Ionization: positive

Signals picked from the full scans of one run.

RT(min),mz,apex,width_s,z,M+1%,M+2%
12.90,243.887,2.2e1,5,-,-,-
12.90,223.985,2.1e1,4,-,-,-
12.90,408.356,7.1e0,4,-,-,-
12.90,163.987,6.1e0,3,-,-,-
12.90,279.157,3.0e0,5,-,-,-
12.90,154.975,1.8e1,5,-,-,-
12.90,169.980,6.1e0,3,-,-,-
12.91,144.981,1.3e1,3,-,-,-
12.91,102.006,3.0e0,2,-,-,-
12.91,308.884,3.0e0,3,-,-,-
12.92,111.975,7.6e0,4,-,-,-
12.93,130.962,1.2e1,3,-,-,-
12.93,101.503,8.1e0,3,-,-,-
12.93,112.969,5.5e0,3,-,-,-
12.94,101.005,9.1e0,5,-,-,-
12.94,176.958,4.1e0,5,-,-,-
12.95,186.975,3.6e1,11,-,-,-
12.95,108.963,8.1e0,7,-,-,-
12.95,335.270,6.1e0,3,-,-,-
12.95,468.399,8.1e0,4,-,-,-
12.96,380.309,3.0e0,3,-,-,-
12.97,140.996,3.5e1,9,-,-,-
12.97,101.508,1.2e1,2,-,-,-
12.97,350.320,7.1e0,4,-,-,-
12.98,125.968,1.2e1,6,-,-,-
12.98,112.958,5.1e0,2,-,-,-
12.98,662.647,2.0e0,5,-,-,-
12.98,139.018,2.0e0,4,-,-,-
13.00,128.032,3.0e0,3,-,-,-
13.01,158.968,3.7e1,5,-,-,-
13.01,154.966,2.1e1,4,-,-,-
13.01,511.348,2.0e0,5,-,-,-
13.01,444.828,3.0e0,4,-,-,-
13.02,137.966,1.0e1,9,-,-,-
13.02,166.993,5.1e0,6,-,-,-
13.04,142.995,1.3e1,4,-,-,-
13.04,163.986,8.1e0,5,-,-,-
13.04,432.766,3.0e0,5,-,-,-
13.05,186.968,3.4e1,3,-,-,-
13.05,243.878,2.1e1,4,-,-,-
13.05,338.269,1.5e1,5,-,-,-
13.05,385.287,9.1e0,5,-,-,-
13.05,108.017,6.1e0,3,-,-,-
13.05,140.465,5.1e0,3,-,-,-
13.06,128.952,1.0e1,4,-,-,-
13.06,279.181,7.1e0,4,-,-,-
13.06,109.019,3.0e0,3,-,-,-
13.06,171.992,3.0e0,5,-,-,-
13.07,140.993,3.1e1,9,-,-,-
13.09,109.524,5.1e0,3,-,-,-
13.10,126.963,6.1e0,3,-,-,-
13.10,101.957,4.1e0,4,-,-,-
13.11,182.968,3.8e1,9,-,-,-
13.11,100.013,1.8e1,16,-,-,-
13.11,169.976,4.1e0,3,-,-,-
13.11,393.325,2.0e0,4,-,-,-
13.12,112.518,2.9e1,16,-,-,-
13.12,340.361,1.4e1,8,-,-,-
13.12,101.009,1.0e1,13,-,-,-
13.12,111.403,3.0e0,5,-,-,-
13.13,141.982,3.2e1,7,-,-,-
13.13,183.967,8.5e0,3,-,-,-
13.13,263.236,7.9e0,4,-,-,-
13.14,241.885,2.8e1,8,1,29,-
13.14,151.971,5.1e0,4,-,-,-
13.14,149.987,4.9e0,4,-,-,-
13.14,112.231,3.0e0,5,-,-,-
13.15,282.906,9.0e0,5,-,-,-
13.15,102.129,7.1e0,3,-,-,-
13.15,130.009,6.1e0,5,-,-,-
13.16,112.515,3.1e1,7,-,-,-
13.17,183.990,6.1e0,5,-,-,-
13.17,163.992,4.1e0,5,-,-,-
13.19,182.963,3.5e1,5,-,-,-
13.19,100.959,8.1e0,6,-,-,-
13.19,108.958,4.1e0,5,-,-,-
13.19,109.972,3.0e0,6,-,-,-
13.19,100.061,2.0e0,5,-,-,-
13.21,117.963,1.3e1,7,-,-,-
13.21,103.964,3.0e0,3,-,-,-
13.22,149.021,6.5e0,3,-,-,-
13.23,165.986,1.9e1,6,-,-,-
13.23,100.009,1.4e1,4,-,-,-
13.24,546.397,5.1e0,5,-,-,-
13.26,112.519,2.5e1,7,-,-,-
13.26,448.250,2.0e1,3,-,-,-
13.26,223.992,1.8e1,3,-,-,-
13.26,271.092,1.0e1,4,-,-,-
13.26,112.959,1.0e1,5,-,-,-
13.26,261.218,4.1e0,3,-,-,-
13.26,274.900,3.0e0,5,-,-,-
13.27,146.982,5.1e0,7,-,-,-
13.28,340.356,8.1e0,4,-,-,-
13.28,119.957,3.0e0,4,-,-,-
13.28,115.966,2.8e1,3,-,-,-
13.28,110.515,5.1e0,8,-,-,-
13.29,243.886,3.2e1,10,-,-,-
13.29,291.110,8.1e0,5,-,-,-
13.29,124.962,6.4e0,4,-,-,-
13.29,169.977,6.1e0,6,-,-,-
13.29,488.410,6.1e0,4,-,-,-
13.29,927.227,3.4e0,4,-,-,-
13.30,417.243,1.6e1,7,-,-,-
13.30,101.011,1.0e1,7,-,-,-
13.30,108.021,5.1e0,5,-,-,-
13.30,965.514,5.1e0,3,-,-,-
13.31,156.991,1.1e1,6,-,-,-
13.31,125.965,9.1e0,9,-,-,-
13.31,580.190,7.1e0,4,-,-,-
13.31,682.122,3.0e0,4,-,-,-
13.32,290.610,1.7e1,8,-,-,-
13.34,302.980,2.4e1,3,-,-,-
13.34,188.982,7.1e0,4,-,-,-
13.34,145.954,2.9e1,3,-,-,-
13.34,435.250,1.3e1,5,-,-,-
13.34,114.015,1.0e1,8,-,-,-
13.34,159.974,5.6e0,5,-,-,-
13.35,505.247,3.5e1,10,-,-,-
13.35,142.990,2.0e1,5,-,-,-
13.35,102.128,6.1e0,4,-,-,-
13.36,101.071,1.5e1,6,-,-,-
13.36,112.968,9.1e0,4,-,-,-
13.37,245.882,1.4e1,4,-,-,-
13.37,140.955,9.1e0,6,-,-,-
13.38,302.974,2.3e1,12,-,-,-
13.38,102.023,5.1e0,4,-,-,-
13.39,223.988,2.6e1,7,-,-,-
13.39,539.195,3.8e1,3,-,-,-
13.39,466.273,2.0e1,11,-,-,-
13.39,537.183,1.5e1,3,-,-,-
13.39,153.958,9.6e0,3,-,-,-
13.39,108.023,5.1e0,6,-,-,-
13.40,491.271,1.7e1,4,-,-,-
13.40,156.997,1.5e1,5,-,-,-
13.40,117.962,1.1e1,3,-,-,-
13.40,146.985,7.1e0,2,-,-,-
13.41,182.965,3.7e1,11,-,-,-
13.42,447.247,4.0e1,2,-,-,-
13.42,112.521,2.5e1,3,-,-,-
13.42,128.951,1.1e1,3,-,-,-
13.43,539.186,3.9e1,7,-,-,-
13.44,158.963,2.8e1,9,-,-,-
13.44,435.242,1.3e1,3,-,-,-
13.44,161.974,5.4e0,11,-,-,-
13.44,100.956,5.3e0,3,-,-,-
13.45,140.995,3.7e1,13,-,-,-
13.45,137.964,1.3e1,8,-,-,-
13.46,145.955,1.7e1,4,-,-,-
13.46,138.965,7.1e0,4,-,-,-
13.47,141.983,3.1e1,6,-,-,-
13.47,101.069,1.8e1,11,-,-,-
13.48,154.973,2.1e1,8,-,-,-
13.48,290.618,1.5e1,4,-,-,-
13.48,117.958,1.2e1,4,-,-,-
13.48,487.344,1.1e1,6,-,-,-
13.49,284.914,2.0e1,7,-,-,-
13.49,187.975,4.7e0,4,-,-,-
13.50,447.245,3.9e1,17,-,-,-
13.50,313.904,9.9e0,8,-,-,-
13.51,112.518,3.5e1,16,-,-,-
13.51,100.958,7.1e0,4,-,-,-
13.52,144.982,1.9e1,4,-,-,-
13.52,491.154,5.1e0,3,-,-,-
13.54,178.990,1.0e1,6,-,-,-
13.54,536.173,9.1e0,4,-,-,-
13.54,195.989,6.1e0,4,-,-,-
13.54,111.429,5.1e0,4,-,-,-
13.55,243.887,3.4e1,8,-,-,-
13.55,137.961,9.3e0,8,-,-,-
13.55,182.192,7.1e0,5,-,-,-
13.55,291.600,5.1e0,4,-,-,-
13.56,312.262,2.6e1,5,-,-,-
13.56,142.995,1.9e1,4,-,-,-
13.56,578.182,7.1e0,4,-,-,-
13.56,110.518,5.1e0,4,-,-,-
13.56,102.505,4.1e0,5,-,-,-
13.57,103.957,7.0e0,11,-,-,-
13.58,245.881,2.3e1,10,-,-,-
13.58,185.975,8.4e0,4,-,-,-
13.59,101.503,1.3e1,3,-,-,-
13.59,112.968,6.1e0,6,-,-,-
13.60,290.604,1.6e1,5,-,-,-
13.60,144.987,1.2e1,6,-,-,-
13.61,138.977,1.3e1,6,-,-,-
13.61,102.127,7.1e0,8,-,-,-
13.61,158.967,2.9e1,6,-,-,-
13.61,125.972,1.0e1,9,-,-,-
13.62,101.068,1.9e1,6,-,-,-
13.62,142.988,1.8e1,4,-,-,-
13.63,541.190,1.9e1,5,-,-,-
13.64,113.968,2.9e1,5,-,-,-
13.64,483.276,2.2e1,4,-,-,-
13.64,101.009,1.1e1,4,-,-,-
13.64,639.140,1.0e1,3,-,-,-
13.64,473.273,7.1e0,8,-,-,-
13.64,270.602,6.1e0,5,-,-,-
13.64,247.883,4.1e0,3,-,-,-
13.66,541.181,1.4e1,5,-,-,-
13.66,224.996,9.1e0,6,-,-,-
13.67,137.966,1.4e1,4,-,-,-
13.67,117.962,1.3e1,7,-,-,-
13.67,140.999,3.1e1,4,-,-,-
13.68,145.955,2.6e1,3,-,-,-
13.68,284.914,1.8e1,8,-,-,-
13.68,125.967,1.1e1,10,-,-,-
13.68,291.895,9.6e0,5,-,-,-
13.70,790.575,8.1e0,5,-,-,-
13.70,443.328,8.1e0,6,-,-,-
13.70,130.963,7.5e0,6,-,-,-
13.70,183.958,6.1e0,7,-,-,-
13.71,537.191,1.2e1,5,-,-,-
13.71,182.192,7.1e0,5,-,-,-
13.72,241.881,3.2e1,6,-,-,-
13.72,110.016,2.4e1,7,-,-,-
13.72,140.953,1.1e1,6,-,-,-
13.72,101.963,7.1e0,5,-,-,-
13.72,102.507,5.3e0,4,-,-,-
13.73,113.013,2.4e1,4,-,-,-
13.73,290.608,1.2e1,4,-,-,-
13.75,154.976,1.8e1,7,-,-,-
13.75,117.959,1.4e1,3,-,-,-
13.75,146.984,7.1e0,8,-,-,-
13.76,102.125,1.1e1,4,-,-,-
13.76,178.989,1.0e1,3,-,-,-
13.77,153.959,1.3e1,4,-,-,-
13.77,112.126,5.4e0,3,-,-,-
13.78,539.177,2.0e1,4,-,-,-
13.78,142.990,1.8e1,7,-,-,-
13.78,483.261,1.6e1,5,-,-,-
13.78,115.965,2.5e1,10,-,-,-
13.78,795.547,1.0e1,7,-,-,-
13.78,114.014,1.0e1,7,-,-,-
13.78,452.424,8.1e0,6,-,-,-
13.79,165.990,1.6e1,4,-,-,-
13.79,100.957,7.1e0,4,-,-,-
13.80,145.954,2.5e1,5,-,-,-
13.81,101.072,2.3e1,10,-,-,-
13.81,153.965,1.3e1,3,-,-,-
13.81,117.963,9.1e0,2,-,-,-
13.82,110.019,2.8e1,32,-,-,-
13.82,144.975,1.5e1,6,-,-,-
13.82,140.956,1.1e1,6,-,-,-
13.82,178.996,9.8e0,4,-,-,-
13.82,128.953,9.1e0,4,-,-,-
13.82,632.605,6.1e0,5,-,-,-
13.83,417.224,1.4e1,8,-,-,-
13.83,144.983,1.2e1,4,-,-,-
13.84,145.960,2.8e1,4,-,-,-
13.84,141.958,2.7e1,5,-,-,-
13.85,100.011,2.1e1,53,-,-,-
13.85,101.966,6.1e0,5,-,-,-
13.85,285.920,5.1e0,3,-,-,-
13.86,142.993,1.9e1,8,-,-,-
13.86,702.523,1.5e1,4,-,-,-
13.86,746.558,1.1e1,7,-,-,-
13.86,408.371,1.1e1,3,-,-,-
13.86,364.331,8.1e0,5,-,-,-
13.86,100.953,5.7e0,4,-,-,-
13.87,138.980,1.3e1,7,-,-,-
13.87,760.586,4.1e0,5,-,-,-
13.87,103.957,4.1e0,5,-,-,-
13.88,663.460,9.1e0,3,-,-,-
13.89,117.966,9.1e0,5,-,-,-
13.89,128.957,8.1e0,3,-,-,-
13.89,186.981,3.7e1,8,-,-,-
13.89,113.016,3.3e1,41,-,-,-
13.90,284.910,2.5e1,3,-,-,-
13.90,112.971,5.6e0,6,-,-,-
13.93,145.957,2.3e1,5,-,-,-
13.93,137.966,1.1e1,3,-,-,-
13.93,927.230,3.0e0,2,-,-,-
13.94,110.518,4.1e0,3,-,-,-
13.95,100.014,1.7e1,11,-,-,-
13.96,180.001,3.0e0,5,-,-,-
13.97,115.963,3.0e1,7,-,-,-
13.97,154.970,1.9e1,5,-,-,-
13.98,101.009,1.1e1,11,-,-,-
13.98,531.385,9.1e0,6,-,-,-
13.99,101.073,2.1e1,14,-,-,-
13.99,658.522,1.5e1,3,-,-,-
14.00,113.016,3.4e1,23,-,-,-
14.00,149.019,7.1e0,8,-,-,-
14.01,483.288,1.3e1,3,-,-,-
14.01,103.962,5.1e0,5,-,-,-
14.02,747.546,7.1e0,4,-,-,-
14.02,114.017,7.1e0,3,-,-,-
14.03,128.951,1.0e1,4,-,-,-
14.03,112.968,8.6e0,4,-,-,-
14.03,506.279,8.1e0,4,-,-,-
14.03,790.581,7.1e0,5,-,-,-
14.04,142.994,1.7e1,2,-,-,-
14.04,149.025,6.1e0,5,-,-,-
14.04,282.910,6.1e0,4,-,-,-
14.05,438.379,8.1e0,5,-,-,-
14.05,590.562,7.1e0,4,-,-,-
14.06,141.982,3.1e1,4,-,-,-
14.06,115.965,2.9e1,14,-,-,-
14.06,145.954,2.8e1,9,-,-,-
14.06,639.123,2.2e1,4,-,-,-
14.06,140.957,9.6e0,4,-,-,-
14.07,138.973,1.0e1,4,-,-,-
14.07,178.994,8.1e0,8,-,-,-
14.07,536.181,6.9e0,3,-,-,-
14.08,182.966,3.7e1,5,-,-,-
14.08,270.596,1.3e1,5,-,-,-
14.08,746.556,1.2e1,5,-,-,-
14.08,102.127,9.6e0,5,-,-,-
14.08,632.602,6.4e0,5,-,-,-
14.08,293.877,6.1e0,3,-,-,-
14.09,483.276,2.7e1,7,-,-,-
14.10,716.547,8.1e0,4,-,-,-
14.10,271.088,2.3e1,4,-,-,-
14.10,702.550,1.2e1,3,-,-,-
14.10,484.271,1.2e1,3,-,-,-
14.10,579.177,8.1e0,3,-,-,-
14.10,575.406,8.1e0,7,-,-,-
14.11,312.257,1.3e1,6,-,-,-
14.12,223.989,2.7e1,19,-,-,-
14.12,702.536,1.6e1,8,-,-,-
14.12,335.153,1.4e1,5,-,-,-
14.12,452.398,1.3e1,4,-,-,-
14.13,112.082,5.1e0,6,-,-,-
14.15,291.609,1.6e1,7,-,-,-
14.15,142.991,1.4e1,4,-,-,-
14.15,256.905,1.2e1,4,-,-,-
14.15,399.315,1.0e1,5,-,-,-
14.16,284.913,2.8e1,11,-,-,-
14.16,241.881,2.0e1,7,-,-,-
14.16,421.348,7.1e0,6,-,-,-
14.16,113.965,1.9e1,9,-,-,-
14.16,619.433,1.3e1,4,-,-,-
14.16,224.993,8.1e0,4,-,-,-
14.16,149.949,6.1e0,5,-,-,-
14.16,163.987,5.1e0,5,-,-,-
14.17,271.093,2.4e1,4,-,-,-
14.17,658.493,1.3e1,5,-,-,-
14.17,531.380,1.0e1,4,-,-,-
14.17,408.376,6.3e0,4,-,-,-
14.18,505.245,3.9e1,4,-,-,-
14.18,483.266,2.6e1,6,-,-,-
14.18,454.427,5.1e0,4,-,-,-
14.19,507.258,8.1e0,5,-,-,-
14.20,449.264,1.8e1,6,-,-,-
14.20,125.970,7.1e0,4,-,-,-
14.21,145.955,3.0e1,9,-,-,-
14.21,140.957,8.4e0,5,-,-,-
14.21,711.430,3.0e0,5,-,-,-
14.21,101.005,9.1e0,3,-,-,-
14.22,270.597,1.8e1,10,-,-,-
14.22,482.425,1.2e1,4,-,-,-
14.22,417.238,6.1e0,4,-,-,-
14.23,158.967,1.9e1,4,-,-,-
14.23,142.993,1.9e1,4,-,-,-
14.23,146.991,5.1e0,7,-,-,-
14.24,578.198,9.1e0,3,-,-,-
14.24,566.547,7.1e0,5,-,-,-
14.25,313.272,3.9e1,3,-,-,-
14.25,338.362,7.5e0,6,-,-,-
14.26,620.612,6.1e0,4,-,-,-
14.27,114.015,1.1e1,7,-,-,-
14.27,707.491,1.0e1,5,-,-,-
14.27,568.610,7.1e0,4,-,-,-
14.27,100.966,4.1e0,5,-,-,-
14.27,443.348,1.4e1,4,-,-,-
14.27,109.516,1.0e1,6,-,-,-
14.27,112.088,6.1e0,5,-,-,-
14.27,927.251,6.1e0,5,-,-,-
14.28,110.019,2.6e1,9,-,-,-
14.28,290.608,2.5e1,7,-,-,-
14.28,314.280,1.1e1,6,-,-,-
14.28,269.095,1.0e1,4,-,-,-
14.28,575.411,8.1e0,3,-,-,-
14.28,114.073,5.4e0,3,-,-,-
14.28,172.978,4.1e0,3,-,-,-
14.28,111.714,4.1e0,4,-,-,-
14.29,302.977,1.7e1,9,-,-,-
14.29,614.492,1.5e1,4,-,-,-
14.29,286.901,1.4e1,4,-,-,-
14.29,224.983,9.0e0,5,-,-,-
14.29,273.158,4.1e0,4,-,-,-
14.30,158.957,1.4e1,4,-,-,-
14.30,619.447,6.1e0,4,-,-,-
14.30,522.509,6.1e0,8,-,-,-
14.30,112.965,4.7e0,6,-,-,-
14.31,113.962,1.3e1,5,-,-,-
14.32,443.336,2.0e1,4,-,-,-
14.32,571.439,6.1e0,3,-,-,-
14.32,352.329,4.1e0,4,-,-,-
14.32,302.888,4.1e0,4,-,-,-
14.33,142.990,2.2e1,9,-,-,-
14.33,543.187,1.2e1,4,-,-,-
14.33,149.018,6.1e0,5,-,-,-
14.34,128.948,7.2e0,4,-,-,-
14.35,245.883,2.2e1,4,-,-,-
14.35,570.455,1.5e1,4,-,-,-
14.35,101.507,1.1e1,5,-,-,-
14.35,290.611,9.1e0,3,-,-,-
14.36,138.977,1.2e1,6,-,-,-
14.36,156.996,1.0e1,4,-,-,-
14.36,488.379,6.1e0,4,-,-,-
